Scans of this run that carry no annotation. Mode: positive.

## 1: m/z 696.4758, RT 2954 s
679.4242 (999), 640.4387 (352), 648.4930 (278), 639.4904 (58), 633.5206 (30), 476.3353 (29), 680.1073 (28), 584.3576 (27), 622.3172 (24)

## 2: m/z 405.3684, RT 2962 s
293.2467 (999), 387.3386 (128), 294.3558 (64), 377.3994 (22)

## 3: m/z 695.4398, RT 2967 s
639.3790 (999), 583.3167 (815), 184.0729 (725), 363.1707 (480), 695.4410 (377), 527.2537 (364), 419.2332 (358), 221.1528 (272), 185.0766 (226), 186.0774 (190), 591.3580 (144), 647.4207 (117), 471.1920 (99), 475.2962 (92), 535.2944 (67), 509.2461 (60), 555.3245 (50), 309.2789 (42)

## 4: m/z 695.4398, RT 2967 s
639.4446 (999), 647.4653 (704), 475.3127 (101), 583.4001 (98), 419.2226 (79), 677.5479 (68), 621.4356 (60), 363.2004 (36), 184.0589 (32), 565.3199 (26), 648.1769 (21)

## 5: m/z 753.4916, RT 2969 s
184.0729 (999), 570.4556 (412), 146.9813 (306), 694.4482 (234), 649.4265 (171), 569.4521 (151), 548.4721 (125), 185.0763 (95), 693.4418 (54), 547.4692 (50), 648.4254 (30)

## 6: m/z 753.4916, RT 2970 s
694.5400 (999), 693.5244 (594), 707.5527 (245), 184.1327 (190), 570.5537 (180), 569.4896 (102), 735.8003 (58), 612.5471 (53), 706.7693 (52), 649.5220 (42), 695.5269 (36), 680.5073 (28), 185.0754 (26), 392.4359 (23), 705.6867 (21)

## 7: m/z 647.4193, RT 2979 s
591.4148 (999), 535.3383 (223), 479.2648 (130), 629.6456 (59), 536.3466 (40), 592.4621 (37), 480.2854 (29), 423.1390 (21), 506.5055 (21)

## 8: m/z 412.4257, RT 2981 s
394.3860 (999), 412.4212 (343), 395.2555 (112), 300.3598 (73), 301.1691 (63), 356.3675 (51), 384.4057 (38), 370.3857 (35), 352.4043 (28), 377.4150 (27), 351.3614 (22), 90.1171 (21)

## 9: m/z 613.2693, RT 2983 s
596.2620 (999), 594.6747 (536), 595.6271 (525), 239.2378 (317), 339.9797 (242), 557.4622 (119), 327.3268 (112), 482.4319 (60), 452.4365 (37), 442.4308 (33), 555.8063 (31), 483.4318 (27), 578.5942 (26), 566.4749 (23), 356.1682 (22), 550.5613 (21), 271.2234 (21), 556.5257 (20)

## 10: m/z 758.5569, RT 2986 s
184.0504 (999), 185.0333 (274), 186.0670 (103), 740.6846 (25)

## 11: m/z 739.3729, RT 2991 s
184.0729 (999), 598.4900 (579), 155.0101 (354), 648.4171 (271), 211.0363 (255), 185.0774 (135), 265.2518 (115), 311.2541 (104), 310.0841 (78), 247.2389 (78), 203.1812 (76), 95.0858 (76), 170.9279 (75), 240.2514 (74), 407.0629 (74), 161.1971 (72), 236.7774 (70), 135.1189 (70)

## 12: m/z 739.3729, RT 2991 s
722.2889 (999), 598.5119 (319), 648.4662 (64), 720.9801 (49), 365.3556 (38), 680.6070 (27), 597.6467 (24), 603.5930 (21), 184.0919 (21)

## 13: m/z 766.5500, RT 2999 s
625.5621 (999), 679.4776 (631), 749.5316 (378), 748.7676 (209), 581.5497 (182), 184.0998 (170), 707.4858 (146), 375.2857 (91), 708.5756 (67), 579.5931 (63), 647.5294 (52), 720.6510 (50), 392.3740 (42), 580.5942 (42), 413.2302 (40), 583.5335 (40), 624.5888 (39), 668.5642 (39)

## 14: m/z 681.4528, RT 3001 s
663.4934 (999), 625.4535 (829), 624.4603 (171), 569.3677 (81), 609.4605 (67), 607.4521 (63), 568.3664 (38), 664.3148 (30)

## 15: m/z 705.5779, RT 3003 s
184.0504 (999), 185.0315 (263), 687.5667 (115), 186.0208 (95), 686.6115 (30)

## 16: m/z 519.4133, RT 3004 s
501.4803 (999), 463.3328 (142), 483.4768 (122), 502.4181 (101), 461.4211 (63), 491.4584 (48), 151.1254 (45), 351.3732 (42), 191.0654 (42), 432.4202 (41), 477.3881 (41), 193.2186 (39), 165.0751 (37), 475.5043 (36), 459.3730 (32), 377.4216 (29), 321.3402 (29), 443.3137 (28)

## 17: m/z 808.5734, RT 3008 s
184.0647 (999), 185.0472 (222), 649.4802 (103), 650.4918 (92), 678.4915 (71), 186.0258 (51), 621.4368 (51), 537.3337 (50), 694.5360 (48), 762.6606 (35), 790.6101 (30), 634.5751 (28), 677.4748 (27), 666.4402 (26), 648.4366 (23), 667.5648 (21)

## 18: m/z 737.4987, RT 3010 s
552.5614 (999), 679.5159 (792), 184.1660 (284), 719.9106 (209), 678.5353 (173), 596.6495 (161), 719.0145 (140), 483.4961 (125), 625.6531 (77), 185.1519 (75), 482.3680 (66), 661.5717 (61), 639.6060 (60), 680.3140 (59), 512.5099 (56), 681.6719 (54), 720.7022 (53), 702.3411 (46)

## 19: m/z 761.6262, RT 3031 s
576.5306 (999), 184.0667 (971), 744.5472 (232), 743.6289 (170), 703.6177 (155), 575.5253 (152), 621.6076 (129), 185.0997 (116), 483.4426 (100), 620.6125 (59), 702.5319 (54), 577.7476 (45), 550.3625 (40), 705.5433 (38), 283.2993 (37), 753.1458 (35), 578.6366 (33), 739.6486 (30)

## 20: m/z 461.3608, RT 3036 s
289.1503 (999), 303.1726 (739), 141.0949 (721), 155.1422 (680), 99.0978 (423), 307.2173 (316), 321.2527 (221), 149.1217 (129), 302.2996 (102), 195.0932 (96), 113.1074 (94), 443.4180 (88), 445.1937 (64), 177.1443 (35), 167.1256 (24)

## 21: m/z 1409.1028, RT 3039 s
889.6564 (999), 703.6469 (805), 706.5654 (760), 704.6206 (447), 888.8124 (350), 705.6294 (312), 887.7083 (288), 886.7637 (122), 720.6130 (84), 717.6112 (45), 685.6260 (24)

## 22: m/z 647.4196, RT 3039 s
647.4205 (999), 591.3584 (447), 535.2958 (363), 479.2331 (83), 423.1710 (14)

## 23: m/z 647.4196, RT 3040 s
591.4072 (999), 535.3309 (102), 479.2719 (22)

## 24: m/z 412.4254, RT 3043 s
394.3938 (999), 300.3257 (423), 395.3798 (130), 301.2498 (79), 370.4235 (47), 384.4265 (45), 377.3832 (42), 356.3806 (40), 352.3244 (29), 351.4049 (26), 382.4686 (22), 123.1128 (21)

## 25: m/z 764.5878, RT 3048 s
579.6081 (999), 706.6484 (985), 623.5782 (780), 184.0670 (205), 578.6642 (90), 577.7567 (87), 747.8192 (25), 746.7202 (24)

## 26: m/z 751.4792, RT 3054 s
705.4522 (999), 647.4530 (201), 184.0496 (118)

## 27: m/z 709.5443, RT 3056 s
184.0729 (999), 185.0764 (374), 186.0771 (311), 187.0808 (41), 124.9994 (27)

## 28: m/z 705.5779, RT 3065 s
184.0728 (999), 185.0763 (263), 186.0770 (104), 124.9994 (21)

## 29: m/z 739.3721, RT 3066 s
184.0729 (999), 598.4902 (257), 185.0760 (91), 311.2581 (53), 312.2617 (33)

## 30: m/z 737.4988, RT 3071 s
184.0729 (999), 185.0765 (165), 661.4369 (109), 605.3704 (106), 549.3154 (86), 273.1639 (48), 225.9731 (45), 144.0029 (44), 196.9530 (44), 699.7036 (44), 186.0788 (43), 591.6920 (41), 334.1124 (41), 187.0728 (37), 104.9251 (37)

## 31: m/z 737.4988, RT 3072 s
679.4558 (999), 552.3904 (799), 184.0101 (226), 719.6522 (114), 639.4677 (110), 661.5275 (85), 720.5702 (80), 718.7979 (62), 681.5670 (58), 677.7806 (57), 623.1738 (53), 625.6040 (48), 482.5455 (36), 226.1404 (35), 707.9337 (28), 729.0270 (25), 727.9385 (25), 483.3589 (25)

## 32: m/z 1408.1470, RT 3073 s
704.6588 (999), 703.6664 (785), 887.7195 (764), 886.6875 (463), 705.6309 (326), 888.7216 (307), 718.6848 (41), 686.6638 (34), 717.6682 (23), 685.6373 (21)

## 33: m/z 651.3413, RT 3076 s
634.3867 (999), 595.4106 (965), 295.2343 (741), 321.9967 (415), 633.7576 (236), 594.4681 (211), 341.3517 (128), 632.8736 (92), 277.2370 (70), 539.4190 (68), 227.2856 (42), 593.6412 (35), 388.1913 (30), 255.2862 (26), 615.8450 (26), 445.3315 (26), 631.7076 (25), 281.2580 (25)

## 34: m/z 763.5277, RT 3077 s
578.5201 (999), 184.0729 (654), 577.5168 (101), 185.0762 (93), 622.4836 (39)

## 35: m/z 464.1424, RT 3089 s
343.0145 (999), 361.0251 (635), 431.0875 (346), 341.0129 (178), 149.0441 (173), 342.0159 (167), 184.0713 (88), 359.0258 (84), 151.0404 (69), 325.9968 (68), 277.9872 (58), 341.1073 (58), 155.8045 (58), 147.1288 (57), 317.7394 (56), 257.8160 (52), 179.8829 (49)

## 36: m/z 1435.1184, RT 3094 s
915.6034 (999), 732.6315 (686), 703.6212 (531), 746.6530 (73), 731.8118 (71), 913.7612 (33), 704.6330 (31), 730.6194 (30), 717.7251 (30), 889.6793 (21)

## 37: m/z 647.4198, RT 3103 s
591.3585 (999), 535.2959 (709), 647.4208 (679), 479.2335 (114)

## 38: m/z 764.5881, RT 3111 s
624.5467 (999), 707.5787 (618), 184.0547 (232), 580.5433 (203), 706.5270 (67), 623.6080 (66), 185.0581 (34), 578.6130 (23), 747.8665 (20)

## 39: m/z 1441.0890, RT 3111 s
184.0729 (999), 185.0764 (157), 124.9995 (142), 186.0771 (56), 98.9837 (49)

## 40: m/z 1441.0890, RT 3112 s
733.6833 (999), 707.6621 (909), 734.6112 (679), 708.6028 (578), 706.6873 (529), 732.7220 (517), 747.6583 (141), 721.6299 (123), 735.5923 (117), 748.6506 (107), 709.5808 (96), 722.6431 (93), 1381.1228 (79), 720.6443 (72), 746.6423 (67), 890.7015 (56), 916.7451 (52), 917.7124 (47)

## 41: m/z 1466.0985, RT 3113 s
733.5944 (999), 732.5965 (575), 734.5741 (546), 747.6178 (140), 748.6191 (101), 746.6201 (80), 916.6836 (58), 1406.9392 (50), 917.6818 (47), 760.7036 (26), 915.7440 (23)

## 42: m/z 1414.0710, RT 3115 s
707.6332 (999), 706.7723 (973), 708.5609 (219), 721.6573 (158), 720.6511 (125), 890.7311 (68), 889.7306 (53), 1354.2047 (35), 722.6395 (34)

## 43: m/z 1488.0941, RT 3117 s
782.5980 (999), 756.5868 (808), 732.5908 (804), 706.5703 (698), 796.7212 (132), 770.6169 (114), 720.6400 (98), 746.6815 (97), 1429.0355 (84), 965.7449 (51), 939.6324 (46), 915.7644 (43), 889.6625 (39)

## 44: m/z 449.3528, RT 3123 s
431.4531 (999), 141.1169 (545), 290.1894 (542), 291.1594 (529), 142.1759 (467), 309.2131 (225), 289.1450 (207), 413.4406 (202), 308.2148 (154), 391.2922 (143), 86.1085 (92), 100.0969 (91), 373.4025 (71), 123.1387 (70), 137.1292 (61), 393.4687 (43), 149.0787 (41), 165.1902 (41)

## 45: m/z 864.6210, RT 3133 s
733.5690 (999), 679.6029 (570), 732.5897 (174), 806.6083 (84), 846.6711 (73), 540.5181 (51), 678.6382 (25)

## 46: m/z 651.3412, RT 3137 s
634.1754 (999), 295.2403 (624), 321.9632 (292), 595.3627 (111), 277.3236 (81), 341.1628 (64), 632.5165 (41), 634.8513 (39)

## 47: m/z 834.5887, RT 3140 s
184.0750 (999), 185.0527 (240), 649.5974 (153), 309.2704 (113), 747.5996 (110), 186.1418 (85), 227.2213 (65), 816.8926 (27), 627.7241 (26)

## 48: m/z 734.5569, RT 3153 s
184.0616 (999), 185.0630 (272), 186.0465 (112)

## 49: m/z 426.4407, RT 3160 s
408.4181 (999), 370.4033 (606), 270.3156 (45), 396.4201 (40), 272.2948 (30), 398.3594 (29), 300.3253 (28), 352.3558 (27), 109.1009 (26), 123.1173 (23)

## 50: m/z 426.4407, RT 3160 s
408.4762 (999), 370.4571 (334), 398.4810 (32), 366.4210 (31), 396.4252 (29), 352.4165 (25), 391.4254 (21)

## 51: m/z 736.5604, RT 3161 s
184.0728 (999), 186.0770 (335), 185.0763 (303), 187.0806 (82), 124.9993 (64), 127.0035 (22)

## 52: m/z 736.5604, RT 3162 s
184.0348 (999), 186.0398 (371), 185.0483 (318), 551.5927 (139), 187.0597 (82), 718.6594 (53), 719.7984 (34), 595.5778 (23)

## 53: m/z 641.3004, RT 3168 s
624.1849 (999), 267.2788 (470), 339.9959 (200), 249.2999 (44), 622.4838 (28)

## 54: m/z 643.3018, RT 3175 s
626.3400 (999), 267.2819 (432), 625.6411 (229), 269.3227 (134), 342.0262 (107), 624.7618 (101), 340.0970 (78), 341.0447 (71), 249.3017 (49), 137.1694 (26)

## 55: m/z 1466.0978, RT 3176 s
733.6195 (999), 734.6060 (601), 732.6221 (540), 747.7213 (137), 746.6266 (88), 748.6656 (86), 916.6761 (75), 1407.0842 (64), 917.7224 (39), 759.7292 (31), 915.6333 (28), 760.7163 (27), 706.7175 (21)

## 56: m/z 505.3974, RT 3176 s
487.5113 (999), 449.4471 (297), 488.5331 (123), 447.4777 (97), 445.5268 (72), 450.4560 (69), 486.5690 (60), 389.3488 (57), 239.2917 (56), 137.1145 (47), 446.3921 (42), 123.1279 (38), 431.4337 (37), 221.2240 (29), 393.6927 (27), 251.3185 (27), 435.7157 (26), 279.2821 (25)

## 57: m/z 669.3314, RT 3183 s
545.5129 (999), 651.6719 (884), 544.4598 (668), 652.4047 (589), 295.3309 (438), 255.2223 (312), 340.0479 (221), 256.2296 (193), 613.4767 (193), 650.6525 (158), 523.4443 (84), 277.2940 (83), 552.7028 (77), 634.5880 (73), 649.2754 (71), 541.6019 (57), 632.9512 (55), 546.4526 (54)

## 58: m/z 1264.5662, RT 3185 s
309.2332 (999), 782.7378 (864), 307.2402 (574), 310.2381 (432), 1247.0192 (429), 308.2864 (330), 783.7684 (311), 311.3480 (234), 1248.0542 (192), 926.8852 (179), 976.2347 (170), 1061.1006 (168), 1062.0645 (144), 788.6227 (130), 283.7247 (111), 441.4020 (104), 574.5162 (103), 1106.7157 (96)

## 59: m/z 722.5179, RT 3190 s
364.2464 (999), 184.0306 (530), 362.2459 (526), 359.2556 (280), 704.6150 (226), 361.3009 (165), 185.0542 (159), 598.5012 (73), 677.4506 (48), 186.1483 (44), 581.5941 (42), 662.4053 (34), 363.0278 (32), 266.3004 (29), 336.2161 (27), 597.4697 (26), 705.5204 (25), 666.5034 (21)

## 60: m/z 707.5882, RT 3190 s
184.1291 (999), 185.0511 (261), 661.4859 (199), 186.0684 (74), 689.7785 (68)

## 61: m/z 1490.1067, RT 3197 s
758.6194 (999), 732.6012 (890), 772.6035 (137), 746.6035 (131), 759.5591 (82), 733.5571 (71), 941.6261 (57), 915.5867 (51), 1430.9805 (49)

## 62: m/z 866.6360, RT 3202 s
681.5883 (999), 808.7189 (407), 184.0505 (153), 735.6661 (109), 734.6811 (48), 807.6307 (21), 297.3226 (21), 733.4677 (21)

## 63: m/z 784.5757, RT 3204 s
184.0734 (999), 185.0598 (235), 186.0419 (118), 645.6318 (42), 743.5185 (37)

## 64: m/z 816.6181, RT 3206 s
631.6639 (999), 758.6547 (162), 675.6589 (158), 630.7331 (67), 184.1271 (38), 629.6127 (29), 632.3449 (22), 757.7322 (20)

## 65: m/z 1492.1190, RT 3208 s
759.6664 (999), 733.6702 (927), 758.6727 (577), 732.6635 (574), 760.6616 (550), 734.6530 (473), 747.6694 (134), 773.7208 (129), 1433.0675 (112), 746.7040 (93), 774.6883 (87), 772.7014 (81), 748.7654 (65), 942.7391 (59), 916.7833 (54), 917.8147 (42), 943.7694 (41), 915.7346 (35)

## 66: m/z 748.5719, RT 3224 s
184.0728 (999), 185.0764 (246), 186.0771 (102), 748.5743 (41)

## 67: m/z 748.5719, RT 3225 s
184.0429 (999), 185.0199 (248), 390.2531 (238), 388.2557 (117), 730.5542 (95), 186.0459 (83), 359.2570 (59), 624.5418 (53), 362.2339 (40), 361.2729 (29)

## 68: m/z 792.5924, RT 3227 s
651.5926 (999), 184.0729 (518), 607.6332 (461), 650.6537 (202), 606.7293 (94), 649.6557 (72), 605.6275 (67)

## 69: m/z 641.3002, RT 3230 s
624.2432 (999), 267.2570 (531), 339.9980 (265), 623.5676 (151), 249.3134 (40), 622.3013 (39), 167.1849 (20)

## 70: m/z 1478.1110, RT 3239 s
758.6948 (999), 720.6612 (880), 746.6815 (300), 732.6693 (264), 772.7211 (138), 734.6843 (116), 693.6908 (95), 785.7471 (88), 1419.1498 (79), 692.6907 (77), 941.7120 (58), 786.7811 (53), 694.6556 (48), 784.7273 (45), 903.7521 (43), 760.6938 (42), 929.7747 (23)

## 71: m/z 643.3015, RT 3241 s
626.2466 (999), 267.3120 (271), 268.2935 (112), 342.0604 (66), 625.0159 (66), 340.0233 (51), 341.1425 (35)

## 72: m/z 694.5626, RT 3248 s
184.0730 (999), 185.0764 (289), 186.0772 (135), 124.9994 (32)

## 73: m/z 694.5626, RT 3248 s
184.0720 (999), 185.0599 (319), 186.0629 (130)

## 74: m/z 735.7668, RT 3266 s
184.0729 (999), 369.3911 (849), 368.3877 (826), 185.0764 (86), 124.9995 (49), 186.0772 (46), 278.2845 (23), 119.0849 (22), 361.2728 (21)

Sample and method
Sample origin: Homo sapiens
MS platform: LTQ Orbitrap Velos
Preparation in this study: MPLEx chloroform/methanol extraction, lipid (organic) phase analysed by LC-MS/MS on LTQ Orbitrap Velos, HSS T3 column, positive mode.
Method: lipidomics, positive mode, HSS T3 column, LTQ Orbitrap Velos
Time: 12 h
Extract: MPLEx chloroform phase (lipids)
Treatment: icMERS-CoV infection
Material: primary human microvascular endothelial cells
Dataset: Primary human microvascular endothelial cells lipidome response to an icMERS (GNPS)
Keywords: omics, lipidomics, MERS-CoV
